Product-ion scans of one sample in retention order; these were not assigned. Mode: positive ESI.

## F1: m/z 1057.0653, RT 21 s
strong (> 25 %): 136.0588 / 922.0073. weak (≤ 25 %): 64.0423 / 112.8937 / 121.0604 / 132.0996 / 137.0610 / 138.0898 / 171.0518 / 185.1011 / 190.0117 / 243.1028 / 365.3228 / 568.1697 / 635.3340 / 639.7057 / 645.7784 / 737.9448 / 861.8638 / 878.8529 / 894.7706 / 923.0168 / 924.0079 / 943.9883 / 950.7403 / 1010.2644.

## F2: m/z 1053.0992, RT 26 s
strong (> 25 %): 136.0585 / 922.0061. weak (≤ 25 %): 112.8936 / 134.0602 / 174.0446 / 190.0083 / 681.4305 / 755.4564 / 765.5870 / 910.2728 / 922.1584 / 922.9981 / 923.9902.

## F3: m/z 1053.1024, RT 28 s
strong (> 25 %): 922.0090 / 923.0176. weak (≤ 25 %): 112.8916 / 132.0983 / 133.0918 / 136.0580 / 138.0933 / 174.0369 / 727.4846 / 924.0038.

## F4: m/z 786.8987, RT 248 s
strong (> 25 %): 101.0673 / 215.1359. weak (≤ 25 %): 120.0760 / 182.0898 / 186.8170 / 203.0583 / 203.0781 / 214.9316 / 216.1365 / 216.1559 / 302.1309 / 302.1681 / 306.0897 / 317.1960 / 324.1515 / 330.1848 / 403.2243 / 459.1831 / 470.2215 / 501.2437 / 566.1866 / 585.8010 / 625.6461 / 636.3768 / 644.0067 / 670.8506 / 695.1101 / 755.8561.

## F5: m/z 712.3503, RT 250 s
strong (> 25 %): 203.1008. weak (≤ 25 %): 118.0846 / 129.0964 / 132.0983 / 143.1133 / 146.0990 / 159.0882 / 187.0507 / 187.0779 / 189.0816 / 204.1058 / 233.1502 / 234.1184 / 247.8773 / 271.1360 / 277.1392 / 302.1664 / 359.1145 / 362.2139 / 391.1949 / 403.2305 / 459.2595 / 465.2741 / 467.1400 / 565.7985 / 590.0687 / 600.2379 / 694.8530.

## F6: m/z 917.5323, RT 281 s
strong (> 25 %): 86.0966 / 141.0685 / 187.1052 / 212.0330 / 213.1198 / 229.1509 / 231.1685 / 233.1433 / 258.8118 / 299.1702 / 312.1606 / 326.1744 / 383.2547 / 427.2696 / 439.2463 / 457.2471 / 490.2327 / 497.4065 / 520.3326 / 538.3225 / 580.3124 / 590.3348 / 593.3330 / 599.3232 / 602.2217 / 685.3900 / 904.4059 / 917.5331.

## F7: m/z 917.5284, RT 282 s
strong (> 25 %): 80.9502 / 120.0805 / 129.0649 / 176.0675 / 185.1012 / 206.9892 / 215.0949 / 229.1360 / 245.1871 / 263.1600 / 286.1331 / 325.1653 / 348.1905 / 355.1217 / 415.3395 / 456.2319 / 494.2772 / 508.8971 / 510.3196 / 538.3356 / 543.0619 / 575.0856 / 579.2691 / 744.6240 / 745.3890 / 786.4308 / 909.7525 / 917.5372.

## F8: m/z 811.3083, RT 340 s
strong (> 25 %): 425.1332. weak (≤ 25 %): 164.0310 / 177.1057 / 184.0726 / 192.0400 / 197.1339 / 201.8987 / 246.1001 / 267.2065 / 323.1504 / 344.2160 / 383.9479 / 410.1689 / 417.0145 / 426.1431 / 427.1328 / 428.0221 / 448.1499 / 456.8011 / 548.3046 / 552.7541 / 586.8290 / 623.9473 / 639.0831 / 643.1046 / 657.1288 / 723.1009 / 809.4269.

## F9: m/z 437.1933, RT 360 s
strong (> 25 %): 437.1936. weak (≤ 25 %): 84.0796 / 93.0549 / 99.0392 / 110.0667 / 112.0695 / 135.1144 / 158.8859 / 161.0128 / 163.1158 / 166.0434 / 184.1317 / 205.1003 / 237.1396 / 249.0684 / 249.1814 / 257.0975 / 259.9709 / 276.1643 / 284.1930 / 291.1688 / 300.3096 / 303.1213 / 305.1309 / 333.1174 / 337.1970 / 374.3181 / 435.3365.

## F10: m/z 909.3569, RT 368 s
strong (> 25 %): 437.1919 / 438.1933 / 491.1327 / 499.1617. weak (≤ 25 %): 184.0697 / 206.9808 / 339.0027 / 406.9441 / 435.7183 / 437.0762 / 437.2892 / 453.1476 / 471.1671 / 489.1834 / 490.1315 / 492.1363 / 493.1325 / 493.3408 / 495.1496 / 496.1484 / 496.2285 / 496.2993 / 497.1458 / 500.1657 / 508.1489 / 509.1502 / 727.1320 / 767.0251.

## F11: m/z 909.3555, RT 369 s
strong (> 25 %): 437.1902 / 438.1930. weak (≤ 25 %): 184.0737 / 239.1430 / 247.0773 / 262.0876 / 337.2565 / 360.2463 / 383.0373 / 437.0805 / 442.9809 / 453.1720 / 471.1592 / 489.1401 / 491.1290 / 492.1316 / 492.1378 / 493.3241 / 495.0426 / 495.1466 / 496.1570 / 498.1390 / 499.1111 / 499.1612 / 508.1446 / 584.0352 / 671.3409 / 857.1916.

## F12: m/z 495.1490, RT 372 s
strong (> 25 %): 184.0717 / 437.1891. weak (≤ 25 %): 81.0647 / 98.9680 / 114.8774 / 124.9946 / 166.0690 / 175.0272 / 176.0649 / 208.9472 / 218.1407 / 229.0578 / 256.1294 / 277.0834 / 303.1139 / 306.9740 / 319.9993 / 324.2842 / 333.1754 / 340.2481 / 355.2829 / 360.8650 / 412.2261 / 413.2600 / 430.0767 / 438.1946 / 475.3176 / 490.1362.

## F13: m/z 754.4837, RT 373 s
strong (> 25 %): 437.1924 / 438.1973. weak (≤ 25 %): 105.9350 / 107.9620 / 135.0728 / 162.0537 / 174.0214 / 184.0698 / 201.0889 / 233.1556 / 236.8795 / 270.1357 / 271.3263 / 284.8770 / 296.9980 / 338.1138 / 343.1289 / 361.9724 / 368.3501 / 420.8065 / 437.9867 / 453.1717 / 454.1624 / 472.2285 / 536.8632 / 574.1281 / 618.2453 / 678.2133.

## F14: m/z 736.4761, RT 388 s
strong (> 25 %): 184.0708 / 323.1564 / 437.1928 / 438.1983. weak (≤ 25 %): 124.0779 / 140.0693 / 148.9338 / 289.9896 / 303.1133 / 322.2740 / 323.2006 / 324.1734 / 356.7083 / 359.2508 / 427.2248 / 436.3783 / 437.0970 / 437.2660 / 438.7651 / 439.1943 / 451.2050 / 455.1883 / 456.2087 / 469.1106 / 557.0577 / 618.2751 / 645.2087 / 675.2607.

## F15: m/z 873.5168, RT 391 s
strong (> 25 %): 595.3317 / 596.3336. weak (≤ 25 %): 104.1044 / 135.9152 / 274.0608 / 317.1440 / 335.1434 / 335.2095 / 352.2732 / 353.1627 / 355.8791 / 372.1446 / 523.4030 / 539.2701 / 543.3866 / 544.9725 / 559.0347 / 594.2554 / 595.2609 / 595.3900 / 597.3347 / 599.3245 / 613.3438 / 618.1862 / 652.4647 / 665.3588 / 689.6498 / 841.3822.

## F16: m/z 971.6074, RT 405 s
strong (> 25 %): 496.3420 / 518.3199 / 519.3250. weak (≤ 25 %): 104.1028 / 105.1101 / 165.1633 / 184.0712 / 190.2179 / 297.1588 / 336.0442 / 415.1936 / 458.4679 / 459.2467 / 478.2169 / 478.2734 / 495.4577 / 496.4178 / 497.3451 / 499.4257 / 520.3254 / 521.3362 / 522.2979 / 531.3546 / 590.0933 / 599.2842 / 742.3744 / 837.4247 / 969.5704.

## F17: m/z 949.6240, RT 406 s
strong (> 25 %): 104.1011 / 496.3357 / 497.3397 / 518.3218. weak (≤ 25 %): 105.1039 / 184.0697 / 194.1117 / 366.1482 / 376.2435 / 379.0906 / 459.2514 / 478.3291 / 489.2432 / 498.2687 / 512.1985 / 519.3212 / 547.2950 / 569.3511 / 584.9333 / 651.3680 / 669.1120 / 694.3667 / 751.5345 / 756.4634 / 788.1322 / 869.1573 / 878.2942 / 887.5084.

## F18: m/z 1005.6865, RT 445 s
strong (> 25 %): 524.3698 / 525.3737. weak (≤ 25 %): 104.1023 / 106.1070 / 132.0062 / 184.0695 / 307.1832 / 326.0229 / 418.7947 / 465.2181 / 478.3349 / 488.3602 / 506.3613 / 523.1985 / 524.2484 / 524.4935 / 525.3195 / 526.2943 / 526.3801 / 527.2975 / 546.3543 / 547.3563 / 563.3247 / 605.3027 / 666.9238 / 736.4511 / 783.5745 / 887.5268.

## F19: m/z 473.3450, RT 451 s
strong (> 25 %): 473.3432. weak (≤ 25 %): 91.0503 / 99.0767 / 118.9157 / 139.0711 / 139.1086 / 142.0311 / 163.1436 / 166.0535 / 177.0527 / 180.0969 / 184.0709 / 185.1418 / 191.0605 / 205.1156 / 208.1404 / 209.1620 / 223.0919 / 235.1600 / 237.1487 / 238.1139 / 240.1224 / 256.2947 / 264.1638 / 286.8834 / 293.9021 / 305.2001 / 414.2585.

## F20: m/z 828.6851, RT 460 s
strong (> 25 %): 184.0707 / 264.2652. weak (≤ 25 %): 85.0979 / 126.0497 / 135.1167 / 146.9775 / 184.1262 / 185.0796 / 187.0727 / 202.1134 / 352.2917 / 410.8912 / 512.1850 / 537.2639 / 566.5703 / 606.5817 / 607.4730 / 618.6227 / 626.8305 / 630.6115 / 631.6171 / 632.6232 / 648.6283 / 649.6288 / 687.6255 / 689.6530 / 727.5551 / 811.6809.

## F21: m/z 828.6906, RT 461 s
strong (> 25 %): 184.0711 / 264.2656. weak (≤ 25 %): 50.9575 / 79.0494 / 93.0606 / 107.0900 / 138.0532 / 185.0703 / 264.7748 / 265.2991 / 266.2711 / 282.2782 / 311.2867 / 415.2464 / 463.8980 / 618.6134 / 619.6099 / 628.5934 / 630.6068 / 631.6236 / 635.4648 / 648.6132 / 649.6309 / 649.7302 / 689.6468 / 691.3422 / 810.6921 / 811.6697.

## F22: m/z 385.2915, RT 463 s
strong (> 25 %): 324.3243 / 385.2900. weak (≤ 25 %): 79.0495 / 81.0665 / 85.0943 / 98.0977 / 109.0585 / 125.0519 / 133.0841 / 136.9228 / 149.1303 / 175.1534 / 181.0432 / 184.0723 / 189.0983 / 215.0221 / 217.1582 / 232.0974 / 248.0185 / 261.0971 / 266.0995 / 267.2584 / 295.0006 / 297.2755 / 324.1840 / 325.3349 / 361.9874 / 373.2266.

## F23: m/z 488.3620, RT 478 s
strong (> 25 %): 107.0860 / 184.0736 / 207.0694 / 225.0778 / 428.2814 / 486.2804 / 488.3638. weak (≤ 25 %): 133.0635 / 133.0818 / 137.9506 / 155.0134 / 155.0778 / 166.1382 / 174.0710 / 185.0797 / 189.0483 / 197.9778 / 257.2697 / 264.2545 / 266.1094 / 292.1534 / 315.1322 / 326.2993 / 374.1546 / 428.3225 / 440.6909 / 462.2344 / 485.3512.

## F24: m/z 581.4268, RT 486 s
strong (> 25 %): 302.2086. weak (≤ 25 %): 88.0331 / 109.0990 / 112.0905 / 115.9559 / 122.0359 / 125.1312 / 142.1215 / 173.0159 / 185.0743 / 190.0833 / 224.2337 / 242.0381 / 264.2900 / 303.2124 / 304.2159 / 305.1587 / 311.2608 / 321.3164 / 389.2464 / 395.3551 / 396.4026 / 404.3376 / 413.2075 / 439.4111 / 483.2425 / 500.2883 / 520.2861.

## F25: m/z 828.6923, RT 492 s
strong (> 25 %): 184.0712. weak (≤ 25 %): 118.1583 / 144.0638 / 185.0757 / 194.0120 / 252.2651 / 253.2691 / 264.2650 / 265.2683 / 333.2808 / 366.3768 / 384.3805 / 461.2838 / 555.2575 / 566.5752 / 618.6185 / 618.6273 / 630.6128 / 632.6310 / 648.6254 / 649.6332 / 684.6583 / 687.6312 / 689.6363 / 768.4735 / 773.5068 / 811.6851 / 825.6783.

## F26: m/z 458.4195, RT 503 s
strong (> 25 %): 94.0606 / 94.9225 / 95.0833 / 98.0880 / 109.0950 / 112.1075 / 125.0542 / 144.0809 / 156.1343 / 162.0514 / 174.1467 / 175.1405 / 184.0703 / 189.0329 / 204.0201 / 223.0745 / 255.0936 / 325.3097 / 326.3120 / 337.1060 / 341.3017 / 347.1732 / 351.2184 / 374.2300 / 403.1238 / 414.9797 / 417.2342 / 419.4338.

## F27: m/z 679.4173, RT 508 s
strong (> 25 %): 679.4173. weak (≤ 25 %): 156.0820 / 168.1119 / 184.0706 / 185.1501 / 267.1144 / 277.1629 / 321.2773 / 349.2019 / 349.3208 / 350.2167 / 352.1762 / 353.2626 / 360.2258 / 396.2721 / 412.2909 / 423.2527 / 435.1956 / 437.2757 / 482.3242 / 489.2874 / 521.2994 / 528.2941 / 536.4930 / 551.3217 / 607.3875 / 659.1230 / 674.8121.

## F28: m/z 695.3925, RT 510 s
strong (> 25 %): 184.0753 / 695.3903. weak (≤ 25 %): 169.0670 / 204.0882 / 218.1526 / 227.1186 / 256.1487 / 263.1474 / 283.2356 / 301.1923 / 311.1047 / 321.2311 / 325.2661 / 349.1723 / 381.2459 / 403.3073 / 406.1707 / 490.1894 / 546.4401 / 549.2922 / 609.3221 / 625.4284 / 648.2674 / 653.4147 / 669.4777 / 680.4935 / 692.3605 / 692.5561.

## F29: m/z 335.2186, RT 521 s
strong (> 25 %): 168.0271 / 169.0333. weak (≤ 25 %): 101.8844 / 124.0380 / 140.0293 / 140.9836 / 147.0885 / 149.0187 / 149.0866 / 150.0615 / 152.0454 / 154.0250 / 156.1043 / 166.0050 / 168.0552 / 186.9504 / 194.0868 / 212.1055 / 222.1045 / 223.0842 / 224.1312 / 235.0627 / 236.1061 / 246.1438 / 281.1484 / 296.1490 / 332.3270 / 333.3170.

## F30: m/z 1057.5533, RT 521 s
strong (> 25 %): 421.2539 / 422.2552. weak (≤ 25 %): 171.1332 / 184.0718 / 227.1252 / 246.9054 / 249.1532 / 337.2700 / 339.2427 / 365.1106 / 417.2379 / 417.3045 / 418.2895 / 421.3286 / 421.3788 / 422.2032 / 422.3473 / 423.2616 / 424.2797 / 465.3037 / 546.0820 / 595.3593 / 644.5272 / 783.5712 / 784.5872 / 788.5901 / 808.4805 / 893.6247.

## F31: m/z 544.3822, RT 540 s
strong (> 25 %): 179.0697 / 207.0628 / 225.0752 / 432.2266. weak (≤ 25 %): 86.0930 / 105.0326 / 107.0161 / 107.0860 / 118.0805 / 154.9664 / 180.0661 / 197.0737 / 203.0841 / 208.1263 / 215.1126 / 226.0712 / 243.0832 / 258.9016 / 268.1887 / 285.3000 / 295.1442 / 313.2703 / 321.0956 / 337.1983 / 386.2574 / 461.2776 / 487.3941 / 523.5439.

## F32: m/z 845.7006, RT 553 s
strong (> 25 %): 184.0710. weak (≤ 25 %): 75.0037 / 87.0491 / 109.0973 / 166.0689 / 185.0755 / 186.0756 / 215.0774 / 227.1122 / 247.2426 / 265.2634 / 270.1617 / 305.9842 / 339.2902 / 395.1487 / 646.6328 / 648.6281 / 661.0784 / 661.6152 / 662.6113 / 663.6239 / 666.6406 / 782.5893 / 783.5510 / 789.5034 / 808.0130 / 842.5850 / 845.7076.

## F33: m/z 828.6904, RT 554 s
strong (> 25 %): 184.0713. weak (≤ 25 %): 84.0248 / 86.0910 / 87.0955 / 143.0920 / 185.0741 / 199.1428 / 204.0828 / 247.2426 / 252.2645 / 264.2663 / 265.2716 / 282.2859 / 283.9951 / 325.0896 / 341.3157 / 630.6149 / 631.6219 / 632.6295 / 648.5074 / 648.6280 / 649.6348 / 687.6283 / 689.6254 / 689.6649 / 741.5419 / 810.6769 / 813.6865.

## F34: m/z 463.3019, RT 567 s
strong (> 25 %): 463.3053. weak (≤ 25 %): 59.9512 / 110.0656 / 134.0950 / 135.0774 / 173.0367 / 181.0426 / 182.0524 / 198.1287 / 207.0664 / 208.0975 / 217.0820 / 235.1235 / 264.7652 / 272.1454 / 277.1099 / 280.3322 / 321.0028 / 351.1786 / 352.1813 / 353.2961 / 360.2384 / 396.8775 / 407.2326 / 419.3233 / 457.1751 / 460.4067 / 461.3898.

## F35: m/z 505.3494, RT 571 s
strong (> 25 %): 391.2108 / 393.2234 / 505.3528. weak (≤ 25 %): 85.0613 / 89.0602 / 155.0061 / 175.0668 / 218.1849 / 223.0952 / 241.9919 / 263.0829 / 281.1019 / 283.2624 / 296.3271 / 347.2138 / 364.1771 / 370.3522 / 375.2227 / 435.3990 / 457.2690 / 458.4302 / 463.3464 / 463.3978 / 481.3656 / 485.1981 / 502.3850 / 503.3420 / 503.4129.

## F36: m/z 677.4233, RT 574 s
strong (> 25 %): 505.2732 / 551.3240 / 607.3878 / 617.3986 / 663.4568 / 674.4584 / 675.4700 / 677.4249. weak (≤ 25 %): 92.0508 / 124.0446 / 124.0799 / 126.0720 / 164.0106 / 207.0950 / 208.0373 / 219.2077 / 235.1083 / 250.1896 / 279.0873 / 280.0846 / 495.2656 / 504.2441 / 547.2780 / 565.2933 / 566.2897 / 618.4048 / 664.4546 / 674.6266.

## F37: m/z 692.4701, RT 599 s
strong (> 25 %): 184.0701 / 632.4520 / 633.4493 / 692.4706. weak (≤ 25 %): 98.0998 / 101.0688 / 115.0331 / 198.0310 / 215.1506 / 228.0846 / 258.1730 / 258.2433 / 303.1620 / 316.1555 / 334.1671 / 348.1813 / 408.2045 / 414.2807 / 424.3477 / 459.3118 / 520.3320 / 551.5823 / 580.3333 / 610.4693 / 611.4625 / 634.4576 / 689.5059 / 690.5249.

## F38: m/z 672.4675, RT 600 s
strong (> 25 %): 279.0839 / 353.1582. weak (≤ 25 %): 136.0706 / 207.0998 / 215.0678 / 219.0638 / 221.0739 / 228.0888 / 233.0812 / 235.0939 / 237.0743 / 239.0853 / 251.0852 / 261.0740 / 267.1158 / 275.1274 / 280.0912 / 284.1496 / 297.0959 / 302.1512 / 312.2178 / 313.1607 / 317.1436 / 335.1452 / 498.3411 / 610.4654 / 669.4738 / 672.4717.

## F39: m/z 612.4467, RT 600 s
strong (> 25 %): 279.0834 / 297.0974. weak (≤ 25 %): 140.9956 / 157.0846 / 168.0965 / 171.0787 / 173.0919 / 207.1028 / 220.0947 / 223.0953 / 233.0758 / 235.0914 / 238.1021 / 242.2920 / 251.0950 / 261.0653 / 264.2927 / 280.0880 / 283.2758 / 286.2378 / 296.2245 / 313.1101 / 317.2816 / 337.2922 / 479.3642 / 525.3015 / 609.5725 / 610.5840.

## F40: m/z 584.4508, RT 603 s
strong (> 25 %): 89.0552 / 147.0459 / 149.0584 / 156.0638 / 165.0501 / 181.0475 / 181.0825 / 193.0489 / 207.0612 / 209.0782 / 211.0578 / 229.0696 / 235.0562 / 253.0698 / 268.1839 / 285.1313 / 296.1801 / 309.1358 / 397.2540. weak (≤ 25 %): 140.9671 / 163.0764 / 175.1324 / 202.0993 / 212.1297 / 225.0742 / 263.1296 / 323.1848 / 388.2640.

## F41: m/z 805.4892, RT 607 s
strong (> 25 %): 184.0713 / 415.1748 / 471.2352 / 472.2460 / 527.3004 / 563.2274 / 581.2393 / 675.3539. weak (≤ 25 %): 107.0552 / 146.9785 / 149.0564 / 219.1313 / 416.1730 / 417.1779 / 473.2369 / 528.2970 / 582.2438 / 583.3701 / 620.2879 / 621.3045 / 622.4847 / 623.5018 / 676.3646 / 731.4095 / 749.5086 / 801.5577 / 802.6574 / 803.5419.

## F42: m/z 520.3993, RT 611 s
strong (> 25 %): 191.1053 / 250.1422 / 251.1441 / 296.1454 / 520.3990. weak (≤ 25 %): 131.0873 / 134.1043 / 148.1052 / 149.0927 / 163.1083 / 164.1137 / 178.1390 / 181.1222 / 190.1186 / 192.1122 / 208.1318 / 209.1167 / 219.0958 / 232.1291 / 237.1102 / 278.1369 / 297.1443 / 362.2750 / 378.2166 / 394.0789 / 408.2730 / 409.2702 / 415.0482.

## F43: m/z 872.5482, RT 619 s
strong (> 25 %): 872.5486. weak (≤ 25 %): 84.0888 / 86.0931 / 95.0872 / 184.0714 / 253.0311 / 280.0932 / 280.1631 / 283.9991 / 344.1841 / 345.1767 / 373.1812 / 390.1928 / 391.1960 / 404.1344 / 411.2184 / 423.3759 / 447.2644 / 494.3400 / 667.4791 / 725.5556 / 791.6237 / 792.5806 / 808.5954 / 812.5204 / 813.5534 / 845.7538 / 870.5959.

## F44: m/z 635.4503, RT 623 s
strong (> 25 %): 264.2654 / 521.3142 / 523.3221 / 633.4265 / 635.4498. weak (≤ 25 %): 124.0848 / 175.1380 / 183.0923 / 235.1698 / 267.0251 / 287.1637 / 299.0782 / 305.6803 / 309.1308 / 310.3132 / 311.3436 / 410.2758 / 411.1951 / 427.2994 / 440.3328 / 486.3729 / 522.3112 / 525.3156 / 564.4631 / 575.4874 / 589.4576 / 598.8187 / 632.4547.

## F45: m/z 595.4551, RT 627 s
strong (> 25 %): 101.0666 / 190.1188 / 264.1251 / 595.4509. weak (≤ 25 %): 68.0600 / 102.0609 / 117.0674 / 128.8415 / 149.0939 / 163.1056 / 189.1229 / 192.1375 / 220.1299 / 234.1035 / 238.1417 / 252.2281 / 262.1075 / 263.1042 / 265.1298 / 278.9494 / 283.2621 / 305.1100 / 309.2595 / 310.3060 / 406.1933 / 414.3720 / 462.1743 / 593.4034.

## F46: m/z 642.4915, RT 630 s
strong (> 25 %): 181.0472 / 235.0559 / 253.0703. weak (≤ 25 %): 110.0083 / 117.0674 / 129.0663 / 135.0769 / 140.0811 / 145.0622 / 153.0508 / 161.0578 / 162.0588 / 163.0713 / 182.0528 / 189.0601 / 191.0641 / 192.0732 / 207.0641 / 207.1266 / 208.0775 / 209.0766 / 236.0619 / 254.0714 / 271.0783 / 383.2004 / 424.2061 / 474.4082 / 519.3486.

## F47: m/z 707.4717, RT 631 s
strong (> 25 %): 184.0719. weak (≤ 25 %): 124.9971 / 149.1355 / 180.8024 / 185.0744 / 186.0693 / 205.0846 / 276.2672 / 279.0876 / 283.1691 / 408.3214 / 490.3529 / 595.3585 / 646.4484 / 669.4348 / 703.5811 / 705.4561 / 705.5090 / 705.5873 / 707.4700.

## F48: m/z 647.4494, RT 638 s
strong (> 25 %): 535.3250 / 645.4744 / 647.4506. weak (≤ 25 %): 108.0054 / 108.0819 / 109.0990 / 125.0897 / 164.0743 / 171.0968 / 183.1054 / 210.0780 / 240.1861 / 255.0787 / 263.2311 / 264.2653 / 271.1593 / 286.7893 / 320.2519 / 325.1978 / 327.1148 / 415.8950 / 454.3065 / 517.3116 / 518.3172 / 537.3286 / 587.4252 / 644.6111 / 645.6177.

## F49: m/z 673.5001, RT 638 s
strong (> 25 %): 119.0816 / 671.4905 / 673.4973. weak (≤ 25 %): 63.9374 / 117.0953 / 118.0805 / 133.0658 / 133.1001 / 135.0782 / 151.0543 / 179.1007 / 195.1350 / 199.0925 / 207.0636 / 237.0907 / 305.0337 / 309.3329 / 335.2167 / 337.2727 / 353.2006 / 416.0287 / 509.6689 / 531.3642 / 533.3823 / 653.5922 / 670.4210 / 671.4470 / 671.5812.

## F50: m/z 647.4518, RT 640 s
strong (> 25 %): 264.2670 / 323.2924 / 324.2920 / 535.3257 / 645.4725 / 647.4537. weak (≤ 25 %): 97.0982 / 127.0853 / 155.0952 / 189.1695 / 207.0637 / 250.2558 / 255.0713 / 255.0967 / 274.2913 / 283.2857 / 335.2086 / 337.2336 / 395.2519 / 405.1988 / 494.3572 / 536.3293 / 542.1039 / 542.2057 / 586.4539 / 606.5674 / 641.3872 / 645.6627.

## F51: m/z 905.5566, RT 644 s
strong (> 25 %): 738.5410 / 780.5703 / 842.5746 / 902.5922 / 903.6010 / 905.5618. weak (≤ 25 %): 151.1106 / 179.1780 / 220.0976 / 234.0277 / 242.9267 / 296.1082 / 305.9864 / 309.1436 / 331.1100 / 332.1098 / 359.0151 / 423.1793 / 429.0881 / 431.0836 / 440.3490 / 605.4910 / 608.3412 / 739.5500 / 782.5479 / 837.6791 / 890.2296 / 901.5921.

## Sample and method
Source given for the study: Homo sapiens
Instrument: maXis
Preparation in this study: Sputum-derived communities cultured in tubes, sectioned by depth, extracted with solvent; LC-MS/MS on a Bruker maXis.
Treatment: tobramycin
Material: sputum culture section
Project: 3D WinCF Tubes
Tags: cystic fibrosis
